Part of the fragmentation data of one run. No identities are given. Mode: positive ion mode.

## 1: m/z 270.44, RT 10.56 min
# MZ,rel. int.
109.14,3.33
158.21,100.00
161.26,3.26
173.54,4.21
214.32,53.91
225.34,5.05
270.44,95.61

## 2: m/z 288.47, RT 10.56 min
# MZ,rel. int.
69.14,1.87
97.12,1.68
107.16,4.50
109.14,6.67
111.19,2.55
133.23,3.75
146.85,1.30
161.26,7.19
171.25,2.76
179.28,2.91
189.28,11.13
207.31,13.59
225.34,40.89
239.36,9.24
288.45,1.77
288.48,2.04
288.52,1.57
288.52,1.67
288.55,100.00

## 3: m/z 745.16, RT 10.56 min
# MZ,rel. int.
83.17,4.73
95.18,5.53
97.20,13.21
125.22,19.87
171.27,9.80
173.55,4.38
189.30,35.18
227.35,100.00
228.36,13.43
239.47,4.93
245.38,96.83
246.39,13.22
313.58,99.90
314.59,24.98
453.59,10.98
471.62,6.15
483.85,90.48
484.85,36.96
539.82,10.30
540.83,4.14
692.06,9.27
693.06,5.64

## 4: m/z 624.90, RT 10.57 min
# MZ,rel. int.
81.15,8.97
95.18,10.50
109.21,8.14
135.25,8.26
173.54,19.15
183.93,4.61
217.41,48.58
218.41,8.78
235.44,63.62
236.44,9.05
271.45,8.45
309.55,18.30
327.58,37.82
328.58,7.79
345.56,20.53
363.59,100.00
364.59,19.17
553.82,4.30
589.83,39.94
590.83,9.44
624.87,5.10
624.94,3.88

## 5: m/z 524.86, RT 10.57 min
# MZ,rel. int.
85.19,4.68
95.18,3.31
97.20,3.95
113.21,5.13
173.54,3.00
217.41,4.79
225.44,3.07
235.44,3.65
271.50,20.24
272.50,3.73
327.58,100.00
328.58,28.78
345.61,4.71

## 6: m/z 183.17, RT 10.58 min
# MZ,rel. int.
57.00,16.76
59.99,20.80
73.01,10.08
91.04,8.40
95.18,3.71
98.07,6.57
101.06,25.98
101.21,4.21
114.08,100.00
117.09,3.88
119.09,78.52
123.20,5.21
125.18,4.34
129.44,3.51
132.10,6.11
142.10,14.26
142.12,51.51
155.14,11.74
160.13,4.99
162.73,3.41
173.54,12.59
183.37,9.34

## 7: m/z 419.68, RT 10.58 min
# MZ,rel. int.
71.16,5.86
85.19,4.06
107.19,3.10
109.21,3.34
125.22,6.60
137.18,100.00
149.17,7.95
173.55,4.63
201.31,3.43
202.32,3.12
387.62,25.76
388.63,3.75
402.62,4.17
419.61,8.56
419.65,5.81
419.68,35.89
419.75,6.41

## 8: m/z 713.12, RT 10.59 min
# MZ,rel. int.
107.79,3.12
116.70,3.27
119.13,3.03
135.25,5.42
141.27,3.28
153.28,3.34
160.17,3.47
173.49,3.29
173.54,8.42
173.55,6.06
183.32,10.17
215.34,4.28
251.49,7.03
279.51,11.96
322.63,4.12
353.62,100.00
354.62,26.76
371.65,4.80
515.87,7.93

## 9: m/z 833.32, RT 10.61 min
# MZ,rel. int.
161.38,12.10
170.47,13.99
173.53,22.07
173.54,89.84
173.55,87.99
173.56,18.08
173.57,18.73
176.78,12.79
190.46,12.90
285.61,18.37
290.50,17.96
306.39,16.85
570.91,15.55
600.03,17.30
635.10,48.97
636.10,29.13
671.11,48.54
672.12,23.28
673.23,16.17
689.13,20.31
769.79,18.73
833.32,100.00

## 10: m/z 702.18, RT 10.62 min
# MZ,rel. int.
85.46,3.58
137.18,63.38
146.85,4.94
146.85,3.49
152.21,8.80
173.54,7.21
218.42,5.04
235.44,7.79
288.49,3.94
387.63,21.90
388.63,4.26
402.65,4.61
405.65,14.43
406.65,4.06
415.68,21.18
416.69,6.71
433.71,7.45
434.71,6.13
584.07,4.09
627.23,3.49
702.12,4.47
702.18,100.00

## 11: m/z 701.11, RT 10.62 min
# MZ,rel. int.
95.18,8.20
109.21,8.91
133.23,7.64
137.18,100.00
155.12,8.14
161.29,10.99
173.55,42.26
217.41,32.96
232.71,8.62
235.44,41.16
236.44,8.78
247.82,8.06
309.55,13.77
313.58,10.87
327.58,37.40
328.58,9.17
387.62,55.13
405.65,26.22
415.68,47.19
433.71,10.90
439.81,12.33
701.12,56.25

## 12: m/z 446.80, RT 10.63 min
# MZ,rel. int.
71.21,2.33
81.09,2.22
85.51,2.25
97.20,2.90
109.21,4.65
113.21,3.32
125.22,3.20
126.12,2.52
135.21,2.91
150.28,37.08
153.19,2.75
164.26,6.61
173.54,9.67
178.34,22.52
179.34,2.50
203.33,2.81
315.51,2.42
409.66,3.86
446.70,3.80
446.77,6.71
446.81,100.00
446.84,3.16

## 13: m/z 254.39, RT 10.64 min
# MZ,rel. int.
69.72,3.17
83.14,5.56
83.19,3.48
85.04,24.71
87.13,4.10
91.12,6.88
103.07,4.73
114.70,3.64
119.68,3.26
121.29,3.67
125.21,4.90
126.11,13.06
143.90,3.68
144.14,10.47
146.85,5.47
146.86,4.33
173.54,5.39
173.55,4.30
194.35,6.33
194.57,4.42
198.28,100.00
254.39,43.41

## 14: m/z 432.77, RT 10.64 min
# MZ,rel. int.
71.16,3.41
81.15,2.63
109.21,1.81
136.25,43.90
137.18,10.02
137.25,2.91
141.27,2.40
150.28,5.91
173.54,6.68
415.68,6.66
432.78,100.00

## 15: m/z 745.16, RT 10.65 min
# MZ,rel. int.
95.18,5.11
97.20,14.22
109.21,4.10
125.22,20.80
171.27,8.99
173.54,6.99
189.30,40.45
227.35,100.00
228.36,12.93
239.47,4.71
245.38,84.52
246.39,12.19
313.58,91.85
314.59,22.29
453.59,8.64
471.62,5.61
483.85,78.17
484.85,32.30
539.82,9.30
540.83,3.77
692.06,7.07
693.06,4.50

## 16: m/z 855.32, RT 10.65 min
# MZ,rel. int.
109.21,6.54
121.22,6.81
157.51,5.65
173.54,70.41
189.30,6.40
205.40,11.71
206.40,7.07
227.35,27.32
234.72,5.65
245.38,28.52
251.45,5.97
313.58,8.26
318.94,6.91
325.56,12.89
326.57,9.45
362.17,7.63
495.82,100.00
496.83,64.21
502.78,6.14
530.93,9.25
679.54,6.30
855.36,17.16

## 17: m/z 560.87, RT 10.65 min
# MZ,rel. int.
81.15,6.35
95.18,9.29
109.21,6.29
123.24,5.17
135.25,7.89
217.41,39.33
218.41,6.68
235.44,39.70
236.44,9.27
309.55,9.14
327.58,16.31
328.58,4.99
345.56,14.67
346.57,6.01
363.59,100.00
364.59,27.83
560.95,3.73

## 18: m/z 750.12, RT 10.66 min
# MZ,rel. int.
173.54,11.52
173.55,3.37
211.30,13.27
285.41,9.30
309.55,3.85
313.58,5.98
511.65,3.43
523.88,100.00
524.88,36.65
535.89,3.67
652.06,3.10
732.10,3.87
750.12,29.49

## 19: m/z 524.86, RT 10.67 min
# MZ,rel. int.
81.15,3.42
109.21,4.03
127.24,5.76
173.54,3.94
217.41,5.80
235.44,4.90
253.47,3.91
271.50,12.29
327.58,100.00
328.58,27.25
345.61,4.26

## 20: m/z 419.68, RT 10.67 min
# MZ,rel. int.
71.16,10.93
85.19,12.11
108.19,3.94
109.21,4.22
113.21,6.38
120.93,3.37
123.20,5.42
137.18,100.00
138.19,5.40
149.17,16.87
173.54,19.46
183.28,6.57
201.31,5.26
202.32,7.01
383.62,4.04
384.63,4.11
387.62,6.72
402.62,5.40
419.62,6.10
419.65,16.74
419.68,32.76
419.75,12.99

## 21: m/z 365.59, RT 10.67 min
# MZ,rel. int.
81.15,4.83
109.17,3.30
109.21,2.94
110.26,3.07
133.23,4.35
137.59,3.07
146.84,3.20
146.85,4.14
146.86,3.13
155.26,4.59
173.54,3.21
177.41,2.73
225.46,16.47
248.08,2.87
273.46,2.94
324.64,4.82
347.57,4.20
348.56,3.14
361.69,2.85
365.56,11.18
365.59,100.00
365.68,12.98

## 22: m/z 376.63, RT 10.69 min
# MZ,rel. int.
65.01,1.16
66.06,0.91
95.18,1.94
97.16,1.90
109.21,1.77
125.22,1.49
171.27,2.78
173.54,1.93
173.55,2.73
204.77,1.10
209.34,4.07
249.25,0.97
275.45,1.71
292.49,6.62
293.48,6.32
293.49,1.45
302.49,11.87
358.60,1.34
376.59,2.31
376.63,100.00
376.69,4.23

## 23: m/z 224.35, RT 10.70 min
# MZ,rel. int.
58.12,16.41
60.14,8.23
73.01,7.56
79.13,24.21
91.14,11.05
93.16,63.23
95.14,6.46
114.08,90.87
119.17,6.47
121.18,29.37
132.11,34.11
142.10,34.01
155.14,62.74
156.13,8.62
160.13,36.13
165.22,46.04
173.54,12.63
178.13,6.85
179.17,8.18
183.17,49.41
201.17,9.36
224.35,100.00

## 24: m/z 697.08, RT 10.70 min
# MZ,rel. int.
106.17,1.74
119.86,1.80
173.53,4.75
173.55,10.02
206.32,4.19
298.46,2.22
311.53,1.79
311.57,2.93
322.63,5.56
354.62,1.95
383.58,2.02
428.61,5.58
429.62,1.81
445.14,1.91
464.39,1.87
509.78,16.28
510.78,4.83
534.91,8.40
535.91,2.75
549.84,1.84
697.02,3.87
697.08,100.00

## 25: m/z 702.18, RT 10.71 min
# MZ,rel. int.
109.21,1.95
137.18,58.74
138.01,2.01
138.19,2.47
152.21,8.53
173.54,5.11
173.55,17.38
200.88,2.25
251.45,2.77
387.62,17.32
388.63,3.62
402.65,2.59
405.65,15.21
406.66,2.44
415.68,17.08
416.69,4.10
420.68,2.58
433.71,13.05
434.71,5.69
624.93,1.99
702.11,6.11
702.18,100.00

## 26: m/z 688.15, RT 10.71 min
# MZ,rel. int.
109.21,4.11
125.22,2.41
135.25,3.19
137.18,61.96
138.19,2.29
140.25,2.36
173.54,4.68
173.55,16.71
251.45,5.00
271.16,2.60
285.47,2.15
327.58,9.58
328.58,11.93
387.62,31.62
388.63,4.79
405.65,13.88
406.66,3.94
419.68,21.18
468.83,3.95
498.88,2.27
688.08,5.18
688.15,100.00

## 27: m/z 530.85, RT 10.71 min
# MZ,rel. int.
71.16,4.62
81.15,4.60
95.18,5.00
123.20,4.87
146.85,3.50
151.26,7.92
173.54,4.93
176.26,6.10
218.34,7.09
220.29,12.12
234.36,5.88
262.38,100.00
263.38,18.57
277.49,14.33
351.60,49.32
354.49,4.09
369.63,5.40
445.33,3.63
466.74,5.30
530.85,81.25
530.90,4.46
530.92,5.04

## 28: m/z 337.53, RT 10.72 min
# MZ,rel. int.
61.97,6.30
109.21,6.41
116.70,5.90
128.27,7.26
132.54,6.45
135.25,6.05
139.02,5.84
173.54,10.82
173.55,9.44
173.55,6.51
178.02,6.32
181.44,5.99
193.23,7.31
196.40,19.03
197.40,12.79
210.39,14.60
211.40,20.17
215.13,9.06
233.16,13.16
298.22,5.95
337.53,100.00
337.66,24.15

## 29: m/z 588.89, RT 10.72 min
# MZ,rel. int.
81.15,3.61
95.18,4.92
97.20,3.10
109.21,4.52
123.24,3.45
127.24,6.95
173.54,4.69
217.41,6.71
235.44,9.05
253.47,6.60
271.50,19.46
272.50,3.57
327.58,100.00
328.58,28.93
553.82,30.35
554.82,14.32

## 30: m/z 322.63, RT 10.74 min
# MZ,rel. int.
69.14,1.47
72.15,34.52
81.15,1.85
86.18,3.09
95.18,1.40
98.19,1.33
173.54,1.61
196.40,2.47
210.43,14.98
211.43,1.05
236.47,1.05
276.47,1.77
304.49,4.05
322.52,3.04
322.63,100.00

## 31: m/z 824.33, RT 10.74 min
# MZ,rel. int.
124.75,3.25
155.26,4.28
173.54,6.05
173.54,26.90
196.40,4.76
215.34,3.21
223.43,4.17
233.42,4.47
251.45,9.75
302.23,3.07
313.58,38.87
314.59,6.60
325.56,16.41
465.78,11.47
499.91,42.43
500.91,17.31
526.35,3.21
564.03,51.12
662.12,31.71
663.12,20.08
784.09,6.98
824.34,100.00

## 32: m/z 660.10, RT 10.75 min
# MZ,rel. int.
79.77,4.47
81.15,4.92
84.00,4.54
86.03,5.14
93.06,4.96
93.16,4.58
102.07,4.88
173.54,35.35
173.55,8.50
196.40,9.56
199.82,4.43
208.45,4.48
245.38,7.43
265.45,4.45
309.55,7.28
311.57,6.31
497.89,34.33
498.89,8.10
513.37,4.99
540.29,4.57
660.00,5.62
660.10,100.00

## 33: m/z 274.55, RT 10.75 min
# MZ,rel. int.
57.13,3.16
61.50,1.49
70.13,2.92
73.57,1.51
88.16,10.25
99.35,1.53
102.19,2.47
106.19,5.19
146.84,2.11
146.85,2.33
146.86,2.20
173.54,2.48
184.56,1.62
186.44,1.43
256.52,4.71
257.45,1.61
261.93,1.50
274.49,2.93
274.52,80.03
274.55,100.00

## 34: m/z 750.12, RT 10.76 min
# MZ,rel. int.
173.54,14.31
173.55,8.51
211.30,11.96
267.39,3.41
285.41,7.44
313.58,3.90
511.65,3.12
523.88,100.00
524.88,43.04
750.12,30.81

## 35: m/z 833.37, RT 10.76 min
# MZ,rel. int.
124.30,6.79
130.87,8.02
173.53,11.37
173.54,29.91
173.55,77.83
173.55,13.01
174.28,27.61
174.87,8.21
196.40,12.55
196.75,12.50
197.64,8.69
207.07,8.89
221.99,8.97
272.92,9.11
311.57,28.10
323.98,11.79
431.34,9.60
480.00,10.63
599.02,11.35
671.15,27.39
672.16,30.62
833.37,100.00

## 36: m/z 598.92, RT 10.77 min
# MZ,rel. int.
81.15,18.93
95.18,16.26
109.21,23.40
121.22,11.90
133.23,12.61
147.26,11.07
161.29,12.27
173.54,27.76
173.55,12.57
180.83,5.48
245.47,67.58
246.47,16.53
263.50,100.00
264.50,23.71
337.61,28.20
338.61,19.91
355.64,18.54
366.11,6.81
405.11,6.29
536.79,6.04
563.85,11.57
599.01,7.12

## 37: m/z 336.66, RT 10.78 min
# MZ,rel. int.
59.12,3.02
81.15,3.89
83.17,3.09
86.18,4.21
95.18,4.60
196.40,99.02
197.40,6.95
210.39,15.69
210.43,11.91
236.47,3.57
296.59,3.32
336.66,100.00

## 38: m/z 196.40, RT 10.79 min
# MZ,rel. int.
55.11,6.70
73.01,38.16
81.15,5.25
83.17,3.04
91.04,16.22
95.18,3.44
114.08,100.00
132.10,18.01
155.14,22.49
173.55,3.97
196.40,16.78

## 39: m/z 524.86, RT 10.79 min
# MZ,rel. int.
81.15,4.52
95.18,4.64
109.21,5.40
173.55,4.92
207.42,3.66
217.41,4.57
235.44,4.57
253.47,4.23
271.50,3.09
327.58,100.00
328.58,27.22
508.77,5.08

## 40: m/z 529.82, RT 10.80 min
# MZ,rel. int.
125.22,2.20
173.54,7.51
173.55,13.31
173.55,2.99
176.26,3.06
217.31,2.89
218.34,5.43
220.29,8.67
234.36,2.51
262.38,65.14
367.61,2.63
466.74,3.02
529.82,100.00

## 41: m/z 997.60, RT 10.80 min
# MZ,rel. int.
138.99,17.26
146.85,18.71
146.86,20.12
169.56,17.30
173.54,36.06
174.28,53.76
183.53,17.02
184.32,17.36
219.42,15.45
225.21,16.27
255.83,20.24
313.15,17.68
313.58,47.97
523.39,17.11
637.11,22.24
673.17,55.13
674.17,57.13
777.33,21.92
790.72,21.50
835.39,50.63
836.39,72.61
997.60,100.00

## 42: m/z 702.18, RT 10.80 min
# MZ,rel. int.
109.21,2.20
137.18,67.87
137.19,2.81
138.18,2.47
152.21,6.57
173.54,12.29
210.43,3.23
251.45,2.55
279.51,2.58
296.59,2.35
307.49,2.05
387.62,7.93
405.65,14.05
406.66,4.57
415.68,16.44
416.69,5.27
420.68,4.67
433.71,15.19
434.71,3.38
476.57,2.23
702.12,3.16
702.18,100.00

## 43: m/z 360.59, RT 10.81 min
# MZ,rel. int.
69.10,6.40
81.15,15.45
86.90,5.38
95.18,22.08
97.16,35.03
97.20,14.12
123.20,100.00
123.91,5.89
125.22,26.78
129.15,7.74
141.23,71.09
151.23,44.34
157.28,15.80
169.25,15.50
173.54,17.58
203.33,11.38
238.04,5.14
311.49,21.02
329.52,23.14
343.55,19.76
360.65,80.03
360.69,11.58

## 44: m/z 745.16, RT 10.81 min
# MZ,rel. int.
95.18,6.30
97.20,15.42
109.21,6.15
125.22,21.09
171.27,12.14
189.30,46.34
190.30,14.61
227.35,98.14
228.36,45.61
245.38,100.00
246.39,39.89
313.58,77.64
314.59,67.48
315.59,10.45
453.59,6.27
454.60,9.80
483.85,44.12
484.85,99.61
485.86,21.45
540.83,10.76
693.06,11.51
694.07,6.77

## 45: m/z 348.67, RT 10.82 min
# MZ,rel. int.
70.13,29.15
113.17,1.40
173.54,2.77
306.62,1.57
307.49,3.22
331.64,1.34
348.63,1.60
348.67,100.00
348.70,0.93

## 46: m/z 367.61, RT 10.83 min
# MZ,rel. int.
69.14,2.03
70.13,2.50
101.16,2.67
104.18,2.00
107.19,2.05
111.01,1.93
115.64,2.13
117.21,2.13
119.20,2.51
121.22,2.02
135.86,1.79
173.54,7.51
173.55,3.57
185.48,2.21
216.89,1.81
247.84,2.03
327.40,10.05
363.38,1.89
367.57,4.39
367.61,100.00
367.70,5.22
367.75,11.05

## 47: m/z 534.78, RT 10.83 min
# MZ,rel. int.
97.16,5.20
109.21,5.32
109.86,4.66
121.22,5.75
138.80,5.89
155.22,100.00
156.23,13.62
173.54,29.71
173.55,38.01
208.18,5.00
241.35,12.85
245.47,7.04
259.38,7.01
263.07,4.35
263.50,9.47
327.47,6.70
345.50,6.68
398.53,5.38
431.62,9.54
524.58,5.26
534.91,5.03

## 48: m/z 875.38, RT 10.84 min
# MZ,rel. int.
146.85,8.60
146.85,7.08
146.86,6.87
171.21,6.65
173.55,8.44
174.19,7.26
204.39,8.23
220.35,30.62
234.83,6.87
266.82,8.17
282.15,6.65
292.76,7.11
312.49,20.02
313.58,20.12
449.19,6.76
468.29,7.46
544.20,7.16
550.96,100.00
551.96,94.53
713.17,30.30
714.17,28.78
875.38,26.78

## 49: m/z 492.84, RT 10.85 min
# MZ,rel. int.
81.15,4.06
85.11,7.15
102.16,4.23
111.23,4.16
131.16,6.11
155.19,4.30
173.22,5.73
173.54,5.67
173.55,14.48
266.55,5.61
284.58,43.87
285.58,7.69
302.61,55.13
303.61,8.10
326.63,15.36
344.66,10.56
367.67,8.61
456.78,8.11
474.81,12.05
475.82,6.45
492.84,100.00
492.90,3.90

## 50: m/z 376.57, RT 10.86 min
# MZ,rel. int.
69.10,100.00
70.11,4.28
155.22,16.35
173.54,7.17
376.69,37.18

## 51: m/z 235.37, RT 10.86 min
# MZ,rel. int.
56.92,5.67
57.13,100.00
58.43,7.61
67.08,6.01
67.12,9.20
79.13,7.51
81.15,10.24
95.18,11.60
110.07,15.48
121.22,7.73
123.17,6.38
137.23,8.19
154.10,8.73
161.22,18.30
173.54,19.53
173.54,52.39
173.55,13.43
179.25,41.72
235.37,82.57
235.40,9.20
235.44,21.42

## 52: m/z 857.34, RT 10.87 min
# MZ,rel. int.
129.34,9.16
144.22,8.12
146.84,10.29
146.85,17.26
146.86,9.41
173.54,15.86
185.75,9.57
189.30,11.22
194.02,10.41
198.03,9.84
227.35,30.54
245.38,31.27
279.74,11.21
327.58,41.99
328.58,11.01
333.74,10.53
420.97,12.20
424.50,11.98
497.84,100.00
498.84,31.03
594.05,11.07
857.36,20.65

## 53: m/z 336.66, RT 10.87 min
# MZ,rel. int.
69.14,2.08
72.15,4.88
81.15,1.27
86.18,34.99
89.15,1.79
95.18,1.54
109.21,3.10
126.25,1.88
151.25,1.13
173.55,2.43
196.40,12.70
210.39,5.77
210.43,20.78
229.37,1.17
250.50,1.41
305.48,1.16
336.66,100.00

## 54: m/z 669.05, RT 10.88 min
# MZ,rel. int.
81.15,15.78
85.11,11.76
91.13,9.45
95.18,18.88
107.19,8.09
127.17,7.70
127.24,7.64
135.25,8.77
163.22,11.10
173.54,39.99
173.55,9.07
217.41,68.46
218.41,10.83
235.44,100.00
236.44,8.82
309.55,30.30
310.55,7.95
327.58,51.51
328.58,10.83
471.76,7.78
497.88,16.75
633.90,5.09

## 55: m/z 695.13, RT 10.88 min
# MZ,rel. int.
81.15,7.91
95.18,10.74
109.21,8.04
121.22,8.29
171.27,8.82
173.54,28.91
189.30,10.80
217.41,12.29
227.35,49.17
235.44,16.13
245.38,100.00
246.39,12.18
261.48,13.26
309.55,78.52
310.55,14.04
353.62,13.92
479.81,67.92
480.82,24.82
495.76,5.05
497.84,7.16
530.26,5.48
664.11,4.74

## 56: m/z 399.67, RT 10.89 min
# MZ,rel. int.
69.14,5.09
77.46,4.34
81.15,4.38
86.48,3.82
123.20,3.96
129.18,3.88
134.41,3.79
146.84,5.97
146.85,5.13
146.86,4.03
146.87,4.35
166.19,4.14
169.90,4.59
173.54,9.36
232.00,4.06
363.57,16.32
368.19,4.95
399.59,21.24
399.61,3.93
399.67,100.00
399.70,12.04
399.73,5.87

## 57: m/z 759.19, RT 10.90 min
# MZ,rel. int.
95.18,8.36
109.21,8.17
121.22,7.68
137.18,9.89
139.25,16.28
149.24,9.28
160.64,7.75
173.54,47.09
173.55,46.61
187.03,9.08
196.94,8.11
239.47,9.98
249.11,7.98
259.41,83.15
282.71,8.63
313.58,100.00
314.59,34.01
358.25,9.94
497.88,96.44
498.88,43.92
539.82,8.73
759.26,14.06

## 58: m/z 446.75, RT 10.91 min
# MZ,rel. int.
125.22,4.07
136.20,100.00
136.25,13.44
137.20,3.02
150.28,4.38
164.31,3.37
279.51,5.17
410.67,3.23
446.76,75.63
446.81,38.18

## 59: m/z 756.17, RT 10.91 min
# MZ,rel. int.
87.26,3.27
89.34,3.35
89.54,2.87
94.64,3.99
102.57,3.54
109.16,4.80
125.00,4.77
125.87,4.36
135.12,4.34
141.16,4.92
165.91,5.27
173.54,13.61
173.55,17.09
183.97,5.27
311.56,7.89
404.14,8.03
439.63,7.23
495.82,9.27
511.80,8.93
563.16,7.51
603.51,7.07
756.17,100.00

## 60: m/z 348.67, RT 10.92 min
# MZ,rel. int.
69.14,3.06
70.13,24.38
83.17,5.33
95.18,2.28
97.20,5.26
111.19,3.21
125.22,5.57
129.22,2.02
173.54,7.71
189.30,11.62
203.33,20.73
235.44,1.91
297.32,0.76
305.38,0.76
307.49,2.54
331.54,3.15
331.64,3.53
348.60,2.12
348.67,100.00

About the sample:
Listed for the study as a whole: Synechococcus, environmental samples
Mass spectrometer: Orbitrap ID-X
Extract: PPL solid-phase extraction
Method: Orbitrap ID-X, positive mode, MS2
Material: algal extract
Dataset: DOM Interlab-LCMS 2021 - lab13
